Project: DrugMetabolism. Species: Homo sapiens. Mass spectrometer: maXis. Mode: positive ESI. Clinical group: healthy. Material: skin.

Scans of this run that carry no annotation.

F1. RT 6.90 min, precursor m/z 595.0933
'108.0812','100'; '115.0707','23'; '117.0858','68'; '137.1034','39'; '157.1174','26'; '166.1262','33'; '175.1289','28'; '186.1223','30'; '195.1469','23'; '233.1730','44'; '291.2217','18'; '310.3125','22'; '505.3319','20'; '563.3760','17'

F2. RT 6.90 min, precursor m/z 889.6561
'117.0873','72'; '157.1172','52'; '175.1300','88'; '186.1209','81'; '233.1736','53'; '244.1651','97'; '273.1853','100'; '302.2070','82'; '331.2289','65'; '447.2957','71'; '505.3363','54'; '621.4189','65'; '679.4592','63'; '795.5453','56'

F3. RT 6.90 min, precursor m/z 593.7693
'87.0374','35'; '108.0807','66'; '115.0697','24'; '117.0861','100'; '137.1041','53'; '157.1198','35'; '175.1333','59'; '185.1141','21'; '186.1180','20'; '195.1443','30'; '215.1492','40'; '233.1740','57'; '447.2915','46'; '505.3275','24'

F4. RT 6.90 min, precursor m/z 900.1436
'157.0985','25'; '157.1170','16'; '186.1207','16'; '215.1605','16'; '233.1759','15'; '244.1643','15'; '273.1865','22'; '505.3360','21'; '564.3885','21'; '621.4276','18'; '680.4703','14'; '796.5419','16'; '898.1777','19'; '900.1440','100'

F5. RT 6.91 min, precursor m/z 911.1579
'101.0909','28'; '117.0863','70'; '137.1020','29'; '157.1186','39'; '166.1256','28'; '175.1312','89'; '204.1493','38'; '233.1738','100'; '262.1936','53'; '291.2158','76'; '320.2396','37'; '320.7398','27'; '349.2594','34'; '407.2990','26'

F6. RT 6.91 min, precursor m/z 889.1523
'117.0865','100'; '157.1197','65'; '175.1294','87'; '186.1226','84'; '215.1414','62'; '233.1730','64'; '244.1654','82'; '273.1839','81'; '302.2068','72'; '331.2289','78'; '505.3342','50'; '563.3776','70'; '621.4191','62'; '737.5062','70'

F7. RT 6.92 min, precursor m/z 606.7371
'99.0762','30'; '108.0819','37'; '117.0843','100'; '137.1004','35'; '155.0763','21'; '175.1325','60'; '193.7726','28'; '213.1159','29'; '227.1988','56'; '228.2030','31'; '233.1748','74'; '261.1367','31'; '357.2066','37'; '386.2252','21'

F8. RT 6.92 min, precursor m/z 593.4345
'99.0752','36'; '108.0809','49'; '115.0702','20'; '117.0868','69'; '137.1024','50'; '157.1184','22'; '175.1292','100'; '186.1218','45'; '195.1465','23'; '195.8009','30'; '215.1519','38'; '233.1718','44'; '447.2890','43'; '505.3316','21'

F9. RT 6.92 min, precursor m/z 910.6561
'99.0755','26'; '101.0913','24'; '108.0804','22'; '115.0715','21'; '117.0869','48'; '157.1195','25'; '166.1260','31'; '175.1300','100'; '233.1757','89'; '262.1934','47'; '291.2146','46'; '320.2377','23'; '349.2596','37'; '358.2659','19'

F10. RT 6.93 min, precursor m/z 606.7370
'108.0815','26'; '115.0705','36'; '117.0885','76'; '118.0878','25'; '175.1297','100'; '183.0747','31'; '227.1977','85'; '232.1090','39'; '233.1737','35'; '261.1325','33'; '290.1549','36'; '328.1794','27'; '357.1972','25'; '483.3492','27'

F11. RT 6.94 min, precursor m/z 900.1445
'117.0861','12'; '157.1221','13'; '175.1321','22'; '186.1219','10'; '302.2040','11'; '331.2273','10'; '360.2504','9'; '447.2948','12'; '563.3760','11'; '679.4634','13'; '737.5119','14'; '853.5936','12'; '898.1863','17'; '900.1462','100'

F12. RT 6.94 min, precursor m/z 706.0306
'99.0761','23'; '101.0916','29'; '108.0801','27'; '115.1080','53'; '117.0865','98'; '137.1035','39'; '157.1172','21'; '166.1249','17'; '173.1514','48'; '175.1314','100'; '233.1752','56'; '283.2651','31'; '291.2149','29'; '309.2766','17'

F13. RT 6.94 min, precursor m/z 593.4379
'87.0398','24'; '99.0756','31'; '108.0799','100'; '117.0847','51'; '137.1010','54'; '157.1219','25'; '166.1256','27'; '175.1311','72'; '186.1200','35'; '195.1459','27'; '195.8027','20'; '215.1546','20'; '233.1749','54'; '591.4984','55'

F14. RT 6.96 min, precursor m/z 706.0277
'99.0753','21'; '108.0807','18'; '115.0708','39'; '115.1052','33'; '117.0861','86'; '137.1031','17'; '157.1210','19'; '166.1244','40'; '173.1496','41'; '175.1320','100'; '233.1733','89'; '283.2633','39'; '291.2111','26'; '365.1320','39'

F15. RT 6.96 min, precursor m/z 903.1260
'117.0865','4'; '175.1288','3'; '244.1624','2'; '302.2049','2'; '389.2681','3'; '447.2896','2'; '505.3397','2'; '563.3828','3'; '621.4211','3'; '795.5414','3'; '900.1387','15'; '900.6481','15'; '901.1523','10'; '903.1235','100'

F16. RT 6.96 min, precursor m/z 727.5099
'108.0828','21'; '117.0868','36'; '157.0999','19'; '175.1284','30'; '214.1521','18'; '309.2759','52'; '664.4612','26'; '665.4609','21'; '685.4368','20'; '725.0179','19'; '725.5245','21'; '725.5889','86'; '725.8306','21'; '727.5081','100'

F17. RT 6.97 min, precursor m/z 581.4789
'111.1112','4'; '163.1493','3'; '181.1541','6'; '309.2702','6'; '326.3102','4'; '411.3553','6'; '506.8493','3'; '517.7433','4'; '537.9976','4'; '578.6340','4'; '578.6752','5'; '579.4114','4'; '579.5035','24'; '581.4746','100'

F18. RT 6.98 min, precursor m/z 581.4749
'112.0425','3'; '143.0998','2'; '159.1237','2'; '171.1173','2'; '177.9947','3'; '267.1011','3'; '281.2571','4'; '313.2717','2'; '411.3589','3'; '578.4816','3'; '578.6546','6'; '579.4995','16'; '579.8170','2'; '581.4742','100'

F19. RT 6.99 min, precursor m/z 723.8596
'108.0817','36'; '117.0861','54'; '118.0920','16'; '175.1349','22'; '233.1734','21'; '284.2679','15'; '383.1445','22'; '495.2697','25'; '551.3206','30'; '552.3353','19'; '607.3898','43'; '663.4548','100'; '664.4602','57'; '685.4421','16'

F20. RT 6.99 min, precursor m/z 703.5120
'101.0875','24'; '108.0788','24'; '115.0701','28'; '115.1074','35'; '117.0861','88'; '137.1025','62'; '157.1185','37'; '166.1269','25'; '175.1310','100'; '176.1335','23'; '233.1727','87'; '291.2196','37'; '309.2785','28'; '365.1388','47'

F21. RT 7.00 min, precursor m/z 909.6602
'99.0712','34'; '101.0905','22'; '117.0897','51'; '137.1044','33'; '166.1251','22'; '175.1319','100'; '204.1510','34'; '233.1709','79'; '262.1984','39'; '271.1979','36'; '291.2137','49'; '309.2255','29'; '349.2519','33'; '503.3715','22'

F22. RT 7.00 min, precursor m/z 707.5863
'108.0811','36'; '115.0692','21'; '115.1043','14'; '117.0861','57'; '157.1208','10'; '166.1228','12'; '173.1504','10'; '175.1308','50'; '176.1348','12'; '233.1716','36'; '291.2214','14'; '365.1407','17'; '483.3553','8'; '707.5776','100'

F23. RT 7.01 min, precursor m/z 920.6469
'117.0852','88'; '175.1328','89'; '186.1210','59'; '273.1841','57'; '302.2053','55'; '311.7115','37'; '331.2223','37'; '360.2489','43'; '447.2887','45'; '505.3311','59'; '737.4934','44'; '916.6136','93'; '917.1149','100'; '917.6160','44'

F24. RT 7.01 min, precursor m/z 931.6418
'159.1349','4'; '175.1187','4'; '186.1267','4'; '233.1722','7'; '273.1873','7'; '389.2614','4'; '505.3235','4'; '507.3400','5'; '563.3783','6'; '737.4993','5'; '928.6973','7'; '929.1608','18'; '929.6628','9'; '931.6435','100'

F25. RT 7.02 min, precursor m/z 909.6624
'99.0749','22'; '108.0806','31'; '115.0688','25'; '117.0860','71'; '137.1002','28'; '175.1296','100'; '204.1555','35'; '224.1705','26'; '233.1723','91'; '262.1987','49'; '291.2156','56'; '320.2416','19'; '349.2531','33'; '465.3582','23'

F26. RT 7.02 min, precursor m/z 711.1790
'99.0743','23'; '108.0805','23'; '117.0875','39'; '147.0215','20'; '166.1241','31'; '175.1306','49'; '186.1235','16'; '195.1488','18'; '215.1441','34'; '233.1708','52'; '563.3749','19'; '707.5790','100'; '708.5854','97'; '709.5921','39'

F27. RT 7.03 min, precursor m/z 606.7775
'99.0742','28'; '108.0805','49'; '115.0700','17'; '117.0866','100'; '137.1049','44'; '166.1254','24'; '175.1288','47'; '195.1450','11'; '227.2051','13'; '233.1737','24'; '291.2182','18'; '352.3195','29'; '425.3083','11'; '604.4997','10'

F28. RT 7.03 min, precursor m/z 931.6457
'175.1352','6'; '186.1221','3'; '233.1711','6'; '302.2087','3'; '389.2508','5'; '679.4621','6'; '737.5017','4'; '795.5382','4'; '853.6037','4'; '928.1622','4'; '928.6725','3'; '929.1700','14'; '929.6610','14'; '931.6417','100'

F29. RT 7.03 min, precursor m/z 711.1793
'108.0798','32'; '115.0706','15'; '117.0874','35'; '137.1013','19'; '166.1241','44'; '175.1317','25'; '195.1465','25'; '195.8053','13'; '215.1447','16'; '233.1743','17'; '679.4529','15'; '707.5751','100'; '708.5811','60'; '709.5948','14'

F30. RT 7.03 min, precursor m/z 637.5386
'108.0815','5'; '137.1055','3'; '166.1268','7'; '175.1399','5'; '233.1753','5'; '337.1019','10'; '352.3259','10'; '353.2790','4'; '390.2450','3'; '423.3589','8'; '619.6121','4'; '634.0748','4'; '635.5192','6'; '637.5374','100'

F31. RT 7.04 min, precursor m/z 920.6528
'99.0754','69'; '117.0861','52'; '157.1165','46'; '175.1301','95'; '215.1410','80'; '233.1776','61'; '244.1640','90'; '273.1848','97'; '302.2061','85'; '331.2286','63'; '679.4592','52'; '916.6263','100'; '917.1281','75'; '917.6167','73'

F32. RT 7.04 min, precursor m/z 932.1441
'175.1291','3'; '244.1625','3'; '621.4212','3'; '679.4526','3'; '737.4986','3'; '795.5352','3'; '797.5445','3'; '853.5875','4'; '928.6572','5'; '929.1584','17'; '929.6720','17'; '930.1706','11'; '930.6432','16'; '932.1418','100'

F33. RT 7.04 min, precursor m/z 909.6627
'101.0901','21'; '115.0698','44'; '117.0850','68'; '137.1035','23'; '166.1262','29'; '175.1316','79'; '176.1342','27'; '204.1555','24'; '215.1654','24'; '231.1572','20'; '233.1755','100'; '262.1939','18'; '291.2133','28'; '407.3023','22'

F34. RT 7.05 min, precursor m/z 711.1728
'99.0744','21'; '108.0789','23'; '115.0710','20'; '117.0861','35'; '137.1029','19'; '157.1169','15'; '166.1261','30'; '175.1301','50'; '233.1698','17'; '389.2491','15'; '563.3750','19'; '707.5800','100'; '708.5829','69'; '709.5912','16'

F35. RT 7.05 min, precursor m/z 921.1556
'117.0870','53'; '175.1319','59'; '186.1243','77'; '233.1753','44'; '244.1641','74'; '273.1882','100'; '302.2064','50'; '331.2255','53'; '389.2653','47'; '505.3425','53'; '563.3760','44'; '621.4271','48'; '679.4581','46'; '917.1232','71'

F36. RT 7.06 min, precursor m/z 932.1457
'273.1818','3'; '447.2888','3'; '505.3363','3'; '563.3715','4'; '621.4204','5'; '679.4567','4'; '795.5710','3'; '911.6372','3'; '928.1899','3'; '929.1666','12'; '929.6672','15'; '930.1716','7'; '930.6409','15'; '932.1425','100'

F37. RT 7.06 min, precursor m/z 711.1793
'99.0739','19'; '108.0821','55'; '117.0857','90'; '157.1221','28'; '166.1268','26'; '186.1201','23'; '195.1437','36'; '195.8006','23'; '215.1540','22'; '233.1740','67'; '273.1866','25'; '505.3461','21'; '707.5728','90'; '708.5829','100'

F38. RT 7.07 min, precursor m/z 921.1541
'99.0752','49'; '101.0910','48'; '175.1290','76'; '186.1227','54'; '215.1444','61'; '233.1744','51'; '244.1657','94'; '273.1868','100'; '302.2078','96'; '331.2274','55'; '621.4220','57'; '737.5040','50'; '795.5461','50'; '917.6199','57'

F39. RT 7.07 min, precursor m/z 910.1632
'99.0755','19'; '108.0807','22'; '115.0705','31'; '117.0868','61'; '137.1028','37'; '157.1192','16'; '175.1318','80'; '195.1453','34'; '204.1519','37'; '233.1729','100'; '262.1952','32'; '291.2180','33'; '292.2237','17'; '320.2367','17'

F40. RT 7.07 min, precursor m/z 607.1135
'79.0595','15'; '87.0370','24'; '99.0764','35'; '108.0807','46'; '115.0696','26'; '117.0864','100'; '137.1024','77'; '157.1193','16'; '166.1272','23'; '175.1308','73'; '176.1322','13'; '233.1727','30'; '349.2587','16'; '605.5081','14'

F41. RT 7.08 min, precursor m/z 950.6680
'175.1302','81'; '186.1222','46'; '215.1443','70'; '244.1642','63'; '273.1835','100'; '302.2079','79'; '302.7157','45'; '331.2308','50'; '592.9196','45'; '622.4235','45'; '679.4745','45'; '737.4970','54'; '920.6404','64'; '921.1467','45'

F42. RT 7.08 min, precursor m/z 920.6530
'101.0908','58'; '175.1293','67'; '186.1226','57'; '215.1438','100'; '233.1740','56'; '244.1656','80'; '273.1863','86'; '302.2067','75'; '331.2267','77'; '505.3407','57'; '563.3733','68'; '621.4246','58'; '679.4601','61'; '917.1210','55'

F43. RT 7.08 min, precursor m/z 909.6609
'101.0921','20'; '115.0697','29'; '117.0848','63'; '137.1018','29'; '157.1187','21'; '159.1356','20'; '166.1241','19'; '175.1311','100'; '204.1504','20'; '233.1726','61'; '234.1771','22'; '262.1970','53'; '291.2162','37'; '349.2580','22'

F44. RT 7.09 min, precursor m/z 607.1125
'87.0384','31'; '99.0751','18'; '101.0895','23'; '108.0802','73'; '115.0707','27'; '117.0867','70'; '137.1042','30'; '157.1219','17'; '166.1238','28'; '175.1310','100'; '176.1317','13'; '233.1713','26'; '291.2147','18'; '605.5139','16'

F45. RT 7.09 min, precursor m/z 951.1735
'99.0746','36'; '101.0888','37'; '117.0864','65'; '175.1279','100'; '186.1227','61'; '233.1734','46'; '244.1643','43'; '273.1858','76'; '302.2072','51'; '505.3392','50'; '563.3724','39'; '679.4604','45'; '737.5042','52'; '920.6689','47'

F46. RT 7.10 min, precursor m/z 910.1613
'101.0908','23'; '108.0809','20'; '115.0712','22'; '117.0864','70'; '137.1032','34'; '157.1203','20'; '159.1349','19'; '166.1251','21'; '175.1302','96'; '204.1533','18'; '233.1738','100'; '262.1970','28'; '291.2154','51'; '349.2605','24'

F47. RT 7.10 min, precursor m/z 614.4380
'108.0817','55'; '115.0721','32'; '117.0859','48'; '137.1031','40'; '157.1211','36'; '166.1239','39'; '175.1287','100'; '195.1470','59'; '195.8002','49'; '215.1448','80'; '233.1746','33'; '273.1923','33'; '283.2607','45'; '505.3295','35'

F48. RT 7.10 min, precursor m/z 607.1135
'87.0383','21'; '99.0743','13'; '108.0804','42'; '115.0708','22'; '117.0862','100'; '137.1021','48'; '157.1176','9'; '166.1249','20'; '175.1293','65'; '176.1359','10'; '204.1490','10'; '233.1733','42'; '291.2170','14'; '605.5162','13'

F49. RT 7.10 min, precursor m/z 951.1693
'117.0872','78'; '157.1190','59'; '175.1294','73'; '186.1210','100'; '215.1448','82'; '233.1732','56'; '244.1646','52'; '273.1880','71'; '302.2076','77'; '389.2519','61'; '621.4240','65'; '679.4545','93'; '795.5472','73'; '853.5947','57'

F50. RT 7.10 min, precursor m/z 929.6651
'117.0853','18'; '175.1299','26'; '186.1202','40'; '302.2088','22'; '447.2984','24'; '505.3372','27'; '563.3711','22'; '621.4110','20'; '679.4612','21'; '737.5059','38'; '795.5423','33'; '926.6835','18'; '927.1804','23'; '929.6671','100'

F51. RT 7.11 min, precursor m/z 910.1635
'99.0749','21'; '101.0907','26'; '108.0809','44'; '115.0698','24'; '117.0863','70'; '137.1036','30'; '157.1200','37'; '159.1344','25'; '175.1313','96'; '204.1523','23'; '233.1728','100'; '262.1935','58'; '291.2164','61'; '349.2565','26'

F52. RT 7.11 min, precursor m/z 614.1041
'108.0821','36'; '117.0862','100'; '137.1045','64'; '157.0973','34'; '157.1183','60'; '166.1255','64'; '175.1298','72'; '186.1228','56'; '215.1458','45'; '233.1731','37'; '283.2627','55'; '447.2926','59'; '505.3314','35'; '563.3850','35'

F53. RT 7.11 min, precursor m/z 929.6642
'157.1169','13'; '175.1320','18'; '233.1716','23'; '331.2131','16'; '505.3352','26'; '621.4167','14'; '679.4567','16'; '737.4960','20'; '795.5490','16'; '853.5853','12'; '911.6380','12'; '927.1889','13'; '927.6901','14'; '929.6647','100'

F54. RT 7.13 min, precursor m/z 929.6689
'175.1298','10'; '244.1676','9'; '302.2078','10'; '389.2487','10'; '447.3002','10'; '505.3362','11'; '621.4164','18'; '679.4590','17'; '737.5026','10'; '795.5403','13'; '911.6420','11'; '926.6913','13'; '927.1932','16'; '929.6675','100'

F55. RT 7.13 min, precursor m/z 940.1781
'115.0703','49'; '117.0861','97'; '157.1201','55'; '159.1390','50'; '166.1232','48'; '175.1289','58'; '204.1512','70'; '233.1728','100'; '262.1945','76'; '291.2166','67'; '291.7211','37'; '320.2428','42'; '937.6248','56'; '938.6338','43'

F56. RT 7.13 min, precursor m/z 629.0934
'99.0747','6'; '108.0803','11'; '117.0862','13'; '137.1040','5'; '166.1247','9'; '175.1301','12'; '228.8198','5'; '233.1786','15'; '291.2167','6'; '409.2663','6'; '554.3815','6'; '563.3696','6'; '621.4152','6'; '629.0946','100'

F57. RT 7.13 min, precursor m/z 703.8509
'99.0746','14'; '108.0825','21'; '115.0713','22'; '117.0864','100'; '137.0999','20'; '157.1194','31'; '166.1235','25'; '175.1305','75'; '195.1449','14'; '233.1750','43'; '291.2169','45'; '309.2837','16'; '310.2844','18'; '541.3939','15'

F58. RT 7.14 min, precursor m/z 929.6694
'99.0756','9'; '157.1201','11'; '186.1216','10'; '233.1766','9'; '273.1849','11'; '389.2537','10'; '447.2946','13'; '505.3343','10'; '621.4159','13'; '679.4595','12'; '737.5116','14'; '795.5480','13'; '927.6908','19'; '929.6691','100'

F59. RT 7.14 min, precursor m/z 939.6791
'101.0899','22'; '115.0699','38'; '117.0853','80'; '137.1015','52'; '157.1176','41'; '159.1321','27'; '166.1260','26'; '175.1305','100'; '204.1534','22'; '233.1738','88'; '261.1349','22'; '262.1966','60'; '291.2180','50'; '938.1102','25'

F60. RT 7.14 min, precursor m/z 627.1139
'99.0753','24'; '108.0808','33'; '115.0732','28'; '117.0870','49'; '166.1271','22'; '175.0904','16'; '175.1311','33'; '193.7711','28'; '233.1707','32'; '483.3573','16'; '621.4192','24'; '623.5182','24'; '624.0345','100'; '624.5262','44'

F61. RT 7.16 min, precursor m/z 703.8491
'87.0383','23'; '99.0759','21'; '101.0912','43'; '108.0798','62'; '115.0688','26'; '117.0862','100'; '137.1030','70'; '157.1167','37'; '166.1236','35'; '175.1307','92'; '233.1756','55'; '291.2166','25'; '309.2800','22'; '541.3941','15'

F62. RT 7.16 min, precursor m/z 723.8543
'99.0761','40'; '108.0803','39'; '117.0867','91'; '137.1008','68'; '157.1208','64'; '166.1255','37'; '175.1317','100'; '233.1735','58'; '291.2128','43'; '349.2578','33'; '467.3079','40'; '607.3954','37'; '663.4504','77'; '664.4550','34'

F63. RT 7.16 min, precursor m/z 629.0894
'99.0772','8'; '115.0698','7'; '117.0865','21'; '137.1041','9'; '175.0889','12'; '175.1315','12'; '215.1426','10'; '233.1728','8'; '261.1319','9'; '283.2626','7'; '290.1592','9'; '563.3808','8'; '621.4207','8'; '629.0942','100'

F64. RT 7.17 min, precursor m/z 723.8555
'108.0808','35'; '117.0858','95'; '175.1326','73'; '195.1467','25'; '204.1506','27'; '233.1741','52'; '261.1359','40'; '267.1701','26'; '447.2816','26'; '495.2687','31'; '551.3290','43'; '607.3779','30'; '663.4498','100'; '664.4508','38'

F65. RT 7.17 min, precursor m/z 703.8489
'99.0740','20'; '101.0903','24'; '108.0814','72'; '115.0709','22'; '117.0859','100'; '137.1043','34'; '157.1203','29'; '166.1249','50'; '175.1297','83'; '204.1516','23'; '233.1736','58'; '291.2179','24'; '309.2770','31'; '365.1391','23'

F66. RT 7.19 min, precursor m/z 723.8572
'87.0384','32'; '108.0789','22'; '115.0708','33'; '117.0838','90'; '137.1025','32'; '157.1199','41'; '175.1290','100'; '176.1342','23'; '204.1513','27'; '233.1735','43'; '357.2034','20'; '607.3967','23'; '663.4544','56'; '664.4572','39'

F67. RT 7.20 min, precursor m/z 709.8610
'108.0814','88'; '115.0705','57'; '117.0874','82'; '137.1019','60'; '157.1190','38'; '166.1255','52'; '175.1307','69'; '195.1487','35'; '215.1451','44'; '233.1750','60'; '244.1669','36'; '273.1902','29'; '365.1325','38'; '707.5817','100'

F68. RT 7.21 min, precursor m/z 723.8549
'99.0751','41'; '101.0912','60'; '108.0815','56'; '115.0727','33'; '117.0865','97'; '137.1044','58'; '175.1306','100'; '193.7704','44'; '233.1727','88'; '247.8262','26'; '551.3245','33'; '607.3906','41'; '663.4590','94'; '664.4585','66'

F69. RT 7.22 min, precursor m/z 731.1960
'99.0760','23'; '101.0923','41'; '108.0816','52'; '115.0664','22'; '117.0857','75'; '175.1305','100'; '215.1469','30'; '244.1658','22'; '291.2151','26'; '292.2235','23'; '317.8892','25'; '447.2889','31'; '505.3390','24'; '621.4246','28'

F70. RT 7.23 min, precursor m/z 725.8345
'87.0376','10'; '99.0755','19'; '117.0865','32'; '137.1043','18'; '175.1301','46'; '204.1528','11'; '233.1722','20'; '305.8707','9'; '563.3676','9'; '607.3977','9'; '663.4633','30'; '685.4439','8'; '724.1786','12'; '725.8287','100'

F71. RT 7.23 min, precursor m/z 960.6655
'117.0860','7'; '215.1610','5'; '233.1759','9'; '280.1161','6'; '291.2166','7'; '337.0952','6'; '563.3753','8'; '737.5066','6'; '916.9990','6'; '956.6076','6'; '957.6854','5'; '958.1851','16'; '958.6997','20'; '960.6633','100'

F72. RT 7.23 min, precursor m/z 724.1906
'87.0366','23'; '108.0829','26'; '115.0698','17'; '117.0854','60'; '166.1256','25'; '175.1323','100'; '195.1484','21'; '233.1733','66'; '447.2929','16'; '583.3922','16'; '607.3918','21'; '663.4606','49'; '664.4571','26'; '724.1804','24'

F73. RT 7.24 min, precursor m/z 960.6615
'157.0982','4'; '186.1196','7'; '244.1633','7'; '273.1896','4'; '302.2155','6'; '562.3670','4'; '621.4277','5'; '737.4963','4'; '795.5428','6'; '911.8066','4'; '957.1807','4'; '958.1878','22'; '958.6799','24'; '960.6666','100'

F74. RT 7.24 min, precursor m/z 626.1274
'99.0747','2'; '108.0811','7'; '115.0706','3'; '117.0869','5'; '118.0908','2'; '137.1041','3'; '175.1295','4'; '204.1486','2'; '540.0184','2'; '622.0330','16'; '622.9578','3'; '623.0319','100'; '623.5202','2'; '624.0353','20'

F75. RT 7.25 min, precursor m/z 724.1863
'99.0729','39'; '117.0889','84'; '137.1035','43'; '175.1315','53'; '193.7726','34'; '195.1423','45'; '233.1734','56'; '247.8487','32'; '291.2203','44'; '438.2890','28'; '525.3511','31'; '607.3900','59'; '663.4487','100'; '664.4411','28'

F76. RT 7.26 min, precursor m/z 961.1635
'186.1195','7'; '302.2080','5'; '319.7473','5'; '355.0723','7'; '389.2455','5'; '621.4194','5'; '737.4970','10'; '935.6371','6'; '957.6860','6'; '958.1784','16'; '958.6932','21'; '959.2094','7'; '959.6599','21'; '961.1667','100'

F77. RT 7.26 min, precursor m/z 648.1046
'79.0586','19'; '99.0716','17'; '108.0789','18'; '137.1010','17'; '175.1270','23'; '233.1713','16'; '264.2829','14'; '305.8681','18'; '337.1014','73'; '338.1176','14'; '357.1933','14'; '621.4286','24'; '644.5607','15'; '648.1047','100'

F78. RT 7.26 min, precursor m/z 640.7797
'166.1253','13'; '175.1364','10'; '233.1730','12'; '309.2804','26'; '379.7452','13'; '380.7388','12'; '407.2975','13'; '445.2856','11'; '467.3104','10'; '525.8482','12'; '637.5397','100'; '638.0872','10'; '638.4502','19'; '638.5417','32'

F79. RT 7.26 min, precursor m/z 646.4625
'115.0670','46'; '117.0861','82'; '175.1322','100'; '186.1232','39'; '204.1527','66'; '244.1659','47'; '291.1470','59'; '291.2228','77'; '328.1797','62'; '337.1029','69'; '391.3204','46'; '409.2665','72'; '643.5693','59'; '644.5825','57'

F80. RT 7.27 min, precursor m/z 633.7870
'87.0391','24'; '108.0813','68'; '115.0720','28'; '117.0879','78'; '137.1036','52'; '157.1198','37'; '166.1252','80'; '175.1288','100'; '195.8026','45'; '233.1721','47'; '234.1762','36'; '283.2626','60'; '284.2665','31'; '505.3349','38'

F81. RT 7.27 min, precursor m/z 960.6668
'117.0857','6'; '157.1193','5'; '186.1209','5'; '215.1431','4'; '563.3845','5'; '622.4232','5'; '679.4601','5'; '737.5083','7'; '795.5567','4'; '854.5759','4'; '958.1828','24'; '958.2665','5'; '958.6795','17'; '960.6622','100'

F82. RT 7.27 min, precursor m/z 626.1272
'101.0913','2'; '108.0820','4'; '115.0716','2'; '117.0874','9'; '137.1025','3'; '175.1308','11'; '233.1713','5'; '475.9854','2'; '540.0059','2'; '541.0092','3'; '622.0280','7'; '622.9492','2'; '623.0339','100'; '624.0319','17'

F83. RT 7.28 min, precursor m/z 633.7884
'87.0390','30'; '108.0821','98'; '117.0861','92'; '137.1026','52'; '166.1251','52'; '175.1316','100'; '186.1245','52'; '195.1487','41'; '206.1391','50'; '215.1476','36'; '233.1727','67'; '244.1641','40'; '283.2604','51'; '505.3337','30'

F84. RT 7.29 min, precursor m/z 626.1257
'99.0763','4'; '108.0817','9'; '115.0718','3'; '117.0873','15'; '137.1028','6'; '157.1198','3'; '166.1254','8'; '175.1308','10'; '233.1732','4'; '291.2162','4'; '541.0091','5'; '622.0305','10'; '623.0312','100'; '624.0354','19'

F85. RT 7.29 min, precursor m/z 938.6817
'99.0748','22'; '101.0895','29'; '115.0734','46'; '117.0842','56'; '137.1055','19'; '159.1366','50'; '175.1311','63'; '195.1426','21'; '204.1512','50'; '233.1725','100'; '262.1952','39'; '291.2147','44'; '349.2584','50'; '407.3025','22'

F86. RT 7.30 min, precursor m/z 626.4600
'87.0374','6'; '99.0769','7'; '108.0805','17'; '115.0720','7'; '117.0862','16'; '137.1028','10'; '166.1250','6'; '175.1298','21'; '195.1470','4'; '204.1532','4'; '233.1746','10'; '291.2166','9'; '623.0336','100'; '624.0341','21'

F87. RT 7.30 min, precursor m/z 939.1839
'99.0744','19'; '108.0799','39'; '115.0695','25'; '117.0854','38'; '159.1383','16'; '166.1283','24'; '175.1300','100'; '204.1525','20'; '233.1724','88'; '262.1925','22'; '291.2129','61'; '320.2374','48'; '407.2985','19'; '503.8656','17'

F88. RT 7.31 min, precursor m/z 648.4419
'99.0737','6'; '108.0815','9'; '115.0695','8'; '117.0866','15'; '137.1020','8'; '166.1222','5'; '175.1295','16'; '195.1465','8'; '203.0855','5'; '233.1732','12'; '247.8277','8'; '325.2172','8'; '337.1041','22'; '648.4393','100'

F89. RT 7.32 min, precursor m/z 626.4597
'99.0738','11'; '101.0898','7'; '108.0807','18'; '115.0697','6'; '117.0859','39'; '137.1045','17'; '137.9881','6'; '166.1257','17'; '175.1294','27'; '204.1516','7'; '233.1732','21'; '291.2207','11'; '623.0328','100'; '624.0369','28'

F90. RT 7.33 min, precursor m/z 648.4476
'99.0780','6'; '108.0820','9'; '115.0733','7'; '117.0865','29'; '137.1023','14'; '175.1309','8'; '204.1530','9'; '233.1746','19'; '325.2186','7'; '337.1033','18'; '338.1034','6'; '447.3034','6'; '621.4249','6'; '648.4426','100'

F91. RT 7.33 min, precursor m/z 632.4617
'87.0379','19'; '108.0805','100'; '117.0851','79'; '137.1030','34'; '166.1195','25'; '175.1302','69'; '186.1206','32'; '195.1469','34'; '195.8030','39'; '215.1501','31'; '233.1726','28'; '283.2611','28'; '505.3415','29'; '563.3732','27'
